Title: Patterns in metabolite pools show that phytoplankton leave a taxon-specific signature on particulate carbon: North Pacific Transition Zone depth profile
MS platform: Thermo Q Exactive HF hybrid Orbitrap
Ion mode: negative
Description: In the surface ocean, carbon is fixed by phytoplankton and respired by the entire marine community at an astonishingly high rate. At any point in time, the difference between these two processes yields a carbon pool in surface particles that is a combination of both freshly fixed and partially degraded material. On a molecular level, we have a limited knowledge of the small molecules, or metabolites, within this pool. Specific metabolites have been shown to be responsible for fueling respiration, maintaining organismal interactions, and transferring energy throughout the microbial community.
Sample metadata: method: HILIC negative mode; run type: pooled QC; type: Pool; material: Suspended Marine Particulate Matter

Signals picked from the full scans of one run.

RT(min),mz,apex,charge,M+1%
5.24,126.904,6.2e6,-,-
5.24,60.983,1.2e6,-,-
5.24,316.740,8.9e5,-,-
5.25,215.838,2.6e6,-,-
5.33,60.983,1.2e6,-,-
5.37,83.024,8.7e5,-,-
5.39,61.987,2.0e7,-,-
5.42,106.040,2.4e6,-,-
5.42,60.967,1.0e6,-,-
5.42,107.035,5.8e5,-,-
5.42,109.040,5.8e5,-,-
5.54,91.039,6.7e5,-,-
5.54,60.870,6.3e5,-,-
5.61,60.008,2.7e6,-,-
5.64,60.870,7.9e5,-,-
5.71,179.087,2.8e6,-,-
5.74,60.008,2.6e6,-,-
5.74,60.870,8.5e5,-,-
5.75,71.013,1.3e6,-,-
5.81,60.967,1.2e6,-,-
5.83,61.017,9.5e5,-,-
5.86,60.008,2.5e6,1,9
5.86,60.983,1.1e6,-,-
5.86,61.017,5.3e5,-,-
5.94,106.040,1.7e6,-,-
5.95,164.071,6.2e5,-,-
6.01,83.024,1.0e6,-,-
6.03,60.870,7.2e5,-,-
6.04,60.983,1.2e6,-,-
6.10,60.870,5.8e5,-,-
6.15,60.981,6.5e5,-,-
6.26,61.001,1.3e6,-,-
6.27,60.870,8.6e5,-,-
6.29,103.039,1.5e6,-,-
6.30,60.983,1.3e6,-,-
6.32,109.040,5.4e5,-,-
6.33,106.040,2.4e6,-,-
6.33,83.024,1.1e6,-,-
6.39,94.980,4.6e6,-,-
6.39,106.040,3.9e6,-,-
6.39,107.035,1.1e6,-,-
6.41,60.983,1.0e6,-,-
6.45,114.935,2.2e6,-,-
6.45,89.023,5.6e5,-,-
6.47,60.870,7.7e5,-,-
6.56,106.040,2.3e6,-,-
6.56,107.035,5.7e5,-,-
6.56,60.981,5.2e5,-,-
6.59,61.017,8.6e5,-,-
6.60,115.076,5.1e5,-,-
6.62,114.935,2.1e6,-,-
6.62,87.044,6.0e5,-,-
6.66,60.983,1.2e6,-,-
6.81,60.008,2.5e6,-,-
6.81,60.870,8.1e5,-,-
6.87,60.967,9.6e5,-,-
6.89,114.935,2.1e6,-,-
6.92,87.044,5.3e5,-,-
6.95,106.040,4.4e6,-,-
6.95,60.983,1.1e6,-,-
6.95,107.035,1.0e6,-,-
6.95,132.056,7.6e5,-,-
6.99,130.086,1.3e6,-,-
7.05,60.870,6.5e5,-,-
7.10,60.008,2.2e6,-,-
7.11,60.870,8.1e5,-,-
7.17,114.935,2.0e6,-,-
7.22,166.054,1.0e7,-,-
7.22,106.040,1.8e6,-,-
7.31,60.983,9.7e5,-,-
7.32,168.050,5.4e5,-,-
7.37,60.967,1.4e6,-,-
7.37,61.017,9.2e5,-,-
7.38,60.983,1.1e6,-,-
7.38,61.018,5.2e5,-,-
7.47,114.935,2.2e6,-,-
7.47,116.071,7.9e5,-,-
7.51,60.870,7.8e5,-,-
7.53,178.072,1.6e6,-,-
7.57,106.040,2.7e6,-,-
7.57,83.024,8.7e5,-,-
7.60,60.967,1.1e6,-,-
7.60,61.115,9.0e5,-,-
7.60,60.870,8.5e5,-,-
7.60,61.017,7.8e5,-,-
7.60,123.901,6.9e5,-,-
7.63,60.983,1.1e6,-,-
7.66,61.001,1.1e6,-,-
7.69,124.991,1.3e7,1,2
7.71,106.040,4.0e6,-,-
7.71,94.980,2.6e6,-,-
7.71,107.035,1.4e6,-,-
7.71,132.056,6.7e5,-,-
7.72,128.034,1.8e6,1,6
7.77,83.024,1.2e6,-,-
7.77,109.040,7.6e5,-,-
7.77,91.029,5.7e5,-,-
7.82,60.008,3.5e6,1,6
7.83,60.870,7.1e5,-,-
7.86,60.983,1.3e6,-,-
7.86,107.035,5.9e5,-,-
7.88,61.002,8.2e5,-,-
7.88,105.935,5.2e5,-,-
7.91,61.001,1.4e6,-,-
7.91,139.016,8.3e5,-,-
7.97,60.992,7.6e8,1,2
7.97,136.040,7.1e5,-,-
8.00,106.040,2.1e6,-,-
8.00,107.035,8.5e5,-,-
8.03,60.983,1.2e6,-,-
8.03,155.001,5.4e5,-,-
8.09,62.996,8.2e6,-,-
8.09,60.870,8.2e5,-,-
8.14,115.076,5.7e5,-,-
8.23,60.870,7.4e5,-,-
8.26,106.040,2.5e6,-,-
8.26,107.035,5.5e5,-,-
8.29,167.057,6.3e5,-,-
8.30,60.983,1.1e6,-,-
8.35,106.040,2.1e6,-,-
8.39,61.017,8.0e5,-,-
8.39,107.035,6.6e5,-,-
8.39,109.040,5.5e5,-,-
8.41,106.040,2.5e6,-,-
8.41,60.983,9.8e5,-,-
8.41,83.024,8.5e5,-,-
8.41,61.002,5.4e5,-,-
8.42,150.041,1.6e6,-,-
8.51,106.040,4.5e6,-,-
8.51,83.024,1.4e6,-,-
8.51,107.035,1.2e6,-,-
8.51,109.040,1.1e6,-,-
8.51,60.983,9.2e5,-,-
8.51,91.029,6.5e5,-,-
8.51,145.051,5.9e5,-,-
8.51,132.056,5.7e5,-,-
8.51,92.024,5.1e5,-,-
8.53,140.919,1.6e6,-,-
8.57,258.783,6.1e5,-,-
8.59,60.983,1.2e6,-,-
8.62,301.684,2.2e6,-,-
8.63,305.680,1.4e6,-,-
8.65,303.682,3.0e6,-,-
8.65,83.024,8.2e5,-,-
8.65,107.035,7.0e5,-,-
8.65,299.686,6.9e5,-,-
8.66,392.820,1.1e6,-,-
8.66,180.827,5.4e5,-,-
8.75,60.870,8.0e5,-,-
8.86,60.870,7.0e5,-,-
8.87,128.034,6.8e5,-,-
8.89,60.967,8.6e5,-,-
8.90,78.918,1.2e8,-,-
8.93,106.040,5.0e6,-,-
8.93,107.035,1.2e6,-,-
8.93,83.024,1.1e6,-,-
8.93,109.040,9.9e5,-,-
8.93,132.056,7.0e5,-,-
8.93,145.051,6.8e5,-,-
8.93,292.005,5.4e5,-,-
8.95,226.761,6.4e5,-,-
8.96,60.983,1.2e6,-,-
8.98,80.916,1.4e8,-,-
8.98,142.916,1.8e7,-,-
8.99,140.919,1.8e7,-,-
8.99,222.765,3.4e6,-,-
8.99,224.763,2.5e6,-,-
9.01,220.767,1.4e6,-,-
9.02,155.001,1.3e6,-,-
9.07,61.001,7.9e5,-,-
9.12,60.870,7.4e5,-,-
9.12,160.842,7.2e5,-,-
9.13,182.825,1.1e6,-,-
9.15,61.017,5.9e5,-,-
9.15,184.823,5.8e5,-,-
9.15,115.076,5.3e5,-,-
9.18,390.822,8.1e5,-,-
9.19,60.983,9.7e5,-,-
9.19,116.934,5.8e5,-,-
9.21,169.849,1.8e6,-,-
9.21,167.851,1.3e6,-,-
9.27,171.847,6.1e5,-,-
9.27,258.783,5.1e5,-,-
9.33,337.907,1.1e6,-,-
9.33,339.905,5.2e5,-,-
9.37,94.980,1.7e6,-,-
9.40,60.967,9.1e5,-,-
9.42,61.017,7.6e5,-,-
9.43,140.919,1.6e6,-,-
9.45,123.901,1.6e6,-,-
9.45,178.815,1.4e6,-,-
9.45,346.873,1.3e6,-,-
9.45,176.817,9.9e5,-,-
9.45,348.870,9.3e5,-,-
9.45,109.040,7.7e5,-,-
9.45,220.767,6.5e5,-,-
9.45,125.899,6.0e5,-,-
9.45,132.056,5.2e5,-,-
9.46,106.040,2.3e6,1,5
9.46,83.024,8.8e5,-,-
9.46,107.035,6.3e5,-,-
9.48,213.784,5.8e5,-,-
9.49,180.813,6.0e5,-,-
9.57,197.808,5.5e5,-,-
9.60,167.836,7.9e5,-,-
9.61,215.033,1.1e6,1,10
9.61,169.833,1.1e6,-,-
9.63,171.831,5.5e5,-,-
9.64,60.983,7.9e5,-,-
9.76,60.983,6.8e5,-,-
9.81,106.040,2.5e6,1,5
9.81,107.035,5.3e5,-,-
9.82,196.065,9.0e5,1,8
9.82,94.924,8.2e5,-,-
9.84,92.927,1.1e6,-,-
9.87,136.862,1.1e6,-,-
9.90,132.867,4.0e6,-,-
9.91,134.864,2.6e6,-,-
9.91,197.808,1.4e6,-,-
9.91,195.811,1.1e6,-,-
9.99,152.995,1.9e6,1,3
10.14,62.996,1.9e6,-,-
10.16,106.040,1.9e6,1,5
10.21,96.969,4.3e7,1,1
10.21,61.987,1.2e6,-,-
10.25,155.001,5.9e6,1,3
10.30,244.083,1.7e6,1,12
10.36,246.058,3.3e6,1,8
10.39,106.040,1.3e6,-,-
10.44,289.070,7.8e5,1,9
10.48,197.808,1.4e7,-,-
10.48,160.842,1.2e7,-,-
10.48,195.811,1.1e7,-,-
10.48,162.839,1.1e7,-,-
10.48,199.805,6.4e6,-,-
10.69,123.901,6.2e5,-,-
10.77,123.901,6.4e5,-,-
10.80,462.991,7.0e5,1,44
10.81,195.976,3.3e6,-,-
10.81,197.973,1.6e6,-,-
10.81,301.983,7.7e5,-,-
10.81,303.980,6.9e5,-,-
10.81,356.984,6.7e5,-,-
10.81,354.987,5.9e5,-,-
10.81,355.985,5.8e5,-,-
10.83,328.485,6.9e5,-,-
10.86,142.972,3.6e6,-,-
10.86,140.975,3.6e6,-,-
10.86,87.972,3.2e6,-,-
10.86,89.969,2.1e6,-,-
10.86,144.969,1.2e6,-,-
10.86,125.945,8.3e5,-,-
10.86,123.948,8.2e5,-,-
10.86,106.922,5.8e5,-,-
10.86,108.919,5.7e5,-,-
10.86,160.841,5.7e5,-,-
10.86,162.838,5.4e5,-,-
10.88,70.945,1.7e7,-,-
10.88,72.942,1.3e7,-,-
10.88,74.939,2.8e6,-,-
10.97,193.979,2.5e6,-,-
10.97,329.484,8.5e5,-,-
10.97,330.482,6.9e5,-,-
10.97,248.980,6.5e5,-,-
10.99,250.977,5.3e5,-,-
11.00,160.841,7.3e5,-,-
11.00,162.839,6.8e5,-,-
11.04,144.869,1.0e6,-,-
11.04,146.866,9.1e5,-,-
11.04,345.131,6.8e5,1,15
11.05,96.969,7.4e7,1,1
11.05,134.864,3.5e6,-,-
11.05,61.987,2.0e6,-,-
11.05,92.927,1.8e6,-,-
11.05,80.916,1.7e6,-,-
11.05,94.924,1.3e6,-,-
11.05,246.058,9.2e5,1,21
11.05,208.935,7.0e5,-,-
11.07,132.867,4.3e6,-,-
11.07,215.033,1.6e6,-,-
11.07,78.918,1.5e6,-,-
11.07,135.029,1.3e6,-,-
11.07,136.862,1.2e6,-,-
11.07,123.901,1.1e6,-,-
11.07,112.985,7.8e5,-,-
11.07,217.030,5.3e5,-,-
11.08,60.983,6.0e5,-,-
11.13,94.980,8.2e5,-,-
11.13,60.983,7.0e5,-,-
11.14,78.918,8.1e5,-,-
11.16,155.059,1.3e6,1,8
11.16,154.062,5.7e5,-,-
11.17,106.040,1.2e6,-,-
11.21,292.073,6.2e5,-,-
11.24,60.967,6.9e5,-,-
11.33,60.983,7.3e5,-,-
11.37,123.901,1.6e6,-,-
11.39,171.831,6.8e5,-,-
11.41,169.833,1.2e6,-,-
11.41,94.980,1.1e6,-,-
11.44,167.836,9.6e5,-,-
11.45,60.983,7.4e5,-,-
11.47,123.901,1.6e6,-,-
11.48,271.005,5.5e5,-,-
11.52,61.987,1.7e6,-,-
11.53,124.007,6.9e6,1,3
11.61,83.024,6.4e5,-,-
11.64,478.165,1.2e6,-,-
11.64,60.870,5.3e5,-,-
11.65,388.124,6.2e5,-,-
11.67,353.150,2.9e6,-,-
11.67,145.061,1.0e6,-,-
11.69,389.127,4.8e6,-,-
11.69,377.086,6.9e5,-,-
11.70,391.124,1.5e6,-,-
11.70,60.870,5.8e5,-,-
11.72,60.983,9.9e5,-,-
11.73,106.040,2.4e6,-,-
11.73,107.035,8.4e5,-,-
11.78,94.980,1.2e6,-,-
11.79,132.867,1.7e6,-,-
11.82,112.985,5.3e5,-,-
11.84,60.983,7.6e5,-,-
11.85,60.870,5.3e5,-,-
11.88,78.918,7.6e5,-,-
11.95,83.024,7.4e5,-,-
11.95,109.040,6.2e5,-,-
11.98,60.967,6.2e5,-,-
12.05,106.040,2.6e6,-,-
12.05,107.035,6.4e5,-,-
12.08,146.045,9.2e5,-,-
12.10,351.042,2.3e6,1,14
12.10,60.983,7.8e5,-,-
12.10,346.057,6.8e5,-,-
12.12,121.029,9.3e5,-,-
12.13,165.019,2.0e6,1,10
12.18,123.901,1.7e6,-,-
12.18,115.003,8.6e5,-,-
12.18,60.870,5.6e5,-,-
12.24,60.983,9.3e5,-,-
12.26,90.970,7.5e5,-,-
12.29,255.233,5.7e5,1,17
12.30,61.001,9.8e5,-,-
12.33,132.867,1.3e6,-,-
12.35,167.836,5.2e5,-,-
12.37,169.833,5.9e5,-,-
12.41,123.901,1.7e6,-,-
12.49,146.045,8.1e6,1,6
12.49,102.055,8.6e5,-,-
12.49,128.034,7.2e5,-,-
12.50,60.008,1.5e6,-,-
12.50,500.204,9.4e5,-,-
12.54,353.150,3.3e6,-,-
12.54,389.127,2.5e6,-,-
12.54,317.055,1.9e6,1,13
12.54,391.124,8.9e5,-,-
12.55,123.901,1.7e6,-,-
12.58,106.040,1.4e6,-,-
12.61,60.983,8.8e5,-,-
12.64,60.967,7.4e5,-,-
12.69,132.029,2.5e6,-,-
12.69,60.008,1.8e6,1,9
12.71,60.870,6.3e5,-,-
12.74,123.901,1.6e6,-,-
12.74,60.983,1.1e6,-,-
12.74,61.002,6.8e5,-,-
12.80,106.040,2.2e6,-,-
12.80,107.035,5.8e5,-,-
12.81,195.811,1.1e8,-,-
12.81,248.974,1.3e7,-,-
12.81,132.867,1.8e6,-,-
12.81,96.959,1.2e6,-,-
12.81,169.834,1.1e6,-,-
12.81,246.058,9.8e5,-,-
12.81,167.836,8.9e5,-,-
12.81,171.831,5.6e5,-,-
12.92,123.901,1.6e6,-,-
13.02,60.870,6.9e5,-,-
13.03,106.040,4.1e6,-,-
13.03,107.035,1.6e6,-,-
13.03,83.024,1.3e6,-,-
13.03,145.051,8.6e5,-,-
13.03,109.040,8.3e5,-,-
13.03,132.056,8.1e5,-,-
13.05,80.916,8.0e5,-,-
13.08,123.901,1.8e6,-,-
13.09,61.017,6.5e5,-,-
13.19,60.870,5.7e5,-,-
13.20,121.044,8.9e6,1,5
13.20,117.018,1.2e6,-,-
13.20,61.001,9.3e5,-,-
13.22,106.040,1.6e6,-,-
13.25,60.967,9.8e5,-,-
13.28,60.870,6.6e5,-,-
13.39,109.040,5.9e5,-,-
13.40,106.040,2.3e6,-,-
13.40,171.016,9.8e5,-,-
13.40,60.870,5.1e5,-,-
13.42,107.035,8.5e5,-,-
13.42,132.056,5.8e5,-,-
